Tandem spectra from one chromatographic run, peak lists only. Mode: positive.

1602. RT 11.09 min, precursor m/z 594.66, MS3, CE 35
strong (>30%): 510.705
medium (5-30%): 442.415 526.751

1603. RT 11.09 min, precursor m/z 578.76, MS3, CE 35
strong (>30%): 494.877 510.917
medium (5-30%): 379.777 426.830 442.359 532.917
weak (<5%): 291.055 411.054 473.460 509.817 561.033

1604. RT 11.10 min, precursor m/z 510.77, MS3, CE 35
strong (>30%): 426.710
medium (5-30%): 358.287 358.930 442.784 465.018
weak (<5%): 274.980 408.478

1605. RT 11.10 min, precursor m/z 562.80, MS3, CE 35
strong (>30%): 411.151 478.682 494.344 494.972
medium (5-30%): 299.003 358.861 366.901 383.226 426.835 516.992

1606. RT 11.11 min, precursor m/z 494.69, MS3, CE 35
strong (>30%): 410.769
medium (5-30%): 274.861 426.817

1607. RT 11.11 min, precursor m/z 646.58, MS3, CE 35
strong (>30%): 494.953
medium (5-30%): 510.950 562.900 578.779 600.162

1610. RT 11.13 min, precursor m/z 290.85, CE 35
strong (>30%): 206.785

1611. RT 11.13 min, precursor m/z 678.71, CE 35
strong (>30%): 510.697 526.565 594.560
medium (5-30%): 290.715 336.171 378.123 540.254 542.417 558.224 632.221 632.855
weak (<5%): 358.718 426.675 458.850 498.205 541.366 543.141 595.247 596.857 610.339 618.364 636.632 643.261 655.684 661.083

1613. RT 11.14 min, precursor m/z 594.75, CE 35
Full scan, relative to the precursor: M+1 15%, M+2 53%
strong (>30%): 442.663 526.313 526.996
medium (5-30%): 274.943 358.934 398.778 424.905 458.427 488.905 496.946 511.262 535.093 549.006 550.239 571.899 576.879
weak (<5%): 414.837 430.088 514.519

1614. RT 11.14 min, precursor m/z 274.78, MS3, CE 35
strong (>30%): 190.823 206.880
medium (5-30%): 122.913

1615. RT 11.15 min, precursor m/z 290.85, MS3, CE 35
strong (>30%): 206.826
weak (<5%): 122.878

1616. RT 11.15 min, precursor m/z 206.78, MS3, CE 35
strong (>30%): 122.806

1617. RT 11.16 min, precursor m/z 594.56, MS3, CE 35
strong (>30%): 426.980 508.538 510.898
medium (5-30%): 398.796 474.723 527.115 536.686 548.999

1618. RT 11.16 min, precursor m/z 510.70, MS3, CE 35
strong (>30%): 358.811 426.714
medium (5-30%): 342.362 343.178 375.080
weak (<5%): 274.952 290.564 293.740

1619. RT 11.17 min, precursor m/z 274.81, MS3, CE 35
strong (>30%): 122.867 190.815 206.872

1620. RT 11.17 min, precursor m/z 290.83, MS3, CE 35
strong (>30%): 206.848
weak (<5%): 161.211

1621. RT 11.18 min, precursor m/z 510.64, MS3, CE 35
strong (>30%): 426.849
medium (5-30%): 290.853 356.950 359.068 375.194 442.733 465.377 468.953

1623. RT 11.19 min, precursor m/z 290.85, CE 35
strong (>30%): 206.891

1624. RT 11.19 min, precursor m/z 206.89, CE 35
strong (>30%): 122.817

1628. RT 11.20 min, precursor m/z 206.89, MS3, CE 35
strong (>30%): 122.803

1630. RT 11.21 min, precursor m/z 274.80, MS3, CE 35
strong (>30%): 190.871 206.867
medium (5-30%): 122.811

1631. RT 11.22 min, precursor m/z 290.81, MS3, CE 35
strong (>30%): 206.821
weak (<5%): 198.911

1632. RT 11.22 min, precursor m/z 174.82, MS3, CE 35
strong (>30%): 156.975

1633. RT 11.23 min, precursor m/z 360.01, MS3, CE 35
strong (>30%): 174.882 342.029
medium (5-30%): 156.947 258.943

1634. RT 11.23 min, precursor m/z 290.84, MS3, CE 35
strong (>30%): 206.898 222.932

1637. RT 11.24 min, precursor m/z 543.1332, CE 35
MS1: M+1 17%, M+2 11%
strong (>30%): 368.748 402.152 445.065 450.998 486.842 525.076
medium (5-30%): 362.972 458.861 483.469 496.865 498.417 520.096

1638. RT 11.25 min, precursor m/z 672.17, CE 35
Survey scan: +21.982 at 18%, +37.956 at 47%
strong (>30%): 381.121
medium (5-30%): 330.190 450.858 492.340 653.905
weak (<5%): 535.833 552.837 612.490 628.267 654.583

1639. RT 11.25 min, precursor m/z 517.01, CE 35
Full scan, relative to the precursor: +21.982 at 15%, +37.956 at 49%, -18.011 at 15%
strong (>30%): 174.875 381.219
weak (<5%): 419.169 470.832

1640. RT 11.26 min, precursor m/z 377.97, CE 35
strong (>30%): 174.881 360.029
medium (5-30%): 277.003 341.890
weak (<5%): 156.919 259.026

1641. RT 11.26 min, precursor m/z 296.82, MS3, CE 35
strong (>30%): 245.023

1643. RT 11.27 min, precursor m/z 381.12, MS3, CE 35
strong (>30%): 277.508

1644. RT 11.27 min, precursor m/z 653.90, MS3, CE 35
strong (>30%): 450.818 492.608 594.328 636.293
medium (5-30%): 474.506 610.344

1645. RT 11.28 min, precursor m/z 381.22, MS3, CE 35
strong (>30%): 321.412

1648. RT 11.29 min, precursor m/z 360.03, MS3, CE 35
strong (>30%): 174.984 342.068
medium (5-30%): 195.065
weak (<5%): 156.860

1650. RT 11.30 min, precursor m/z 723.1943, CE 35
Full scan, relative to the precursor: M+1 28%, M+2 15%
strong (>30%): 381.158

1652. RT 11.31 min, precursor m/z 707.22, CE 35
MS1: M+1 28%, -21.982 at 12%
strong (>30%): 365.192

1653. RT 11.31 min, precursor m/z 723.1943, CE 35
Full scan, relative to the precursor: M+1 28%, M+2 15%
strong (>30%): 381.125
medium (5-30%): 382.281 571.753
weak (<5%): 395.106

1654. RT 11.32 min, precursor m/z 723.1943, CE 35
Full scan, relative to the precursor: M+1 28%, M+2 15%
strong (>30%): 381.244 383.264
medium (5-30%): 382.493
weak (<5%): 627.402

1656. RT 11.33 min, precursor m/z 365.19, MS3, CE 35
strong (>30%): 305.131 347.120
medium (5-30%): 185.033 203.008
weak (<5%): 245.105

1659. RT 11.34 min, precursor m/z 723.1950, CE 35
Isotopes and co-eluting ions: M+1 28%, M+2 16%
strong (>30%): 381.103

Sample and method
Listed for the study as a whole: food metagenome, blank sample
Instrument: LTQ-FT (Thermo Fisher Scientific)
Sample: organism: food metagenome; food: Liquid milk
Data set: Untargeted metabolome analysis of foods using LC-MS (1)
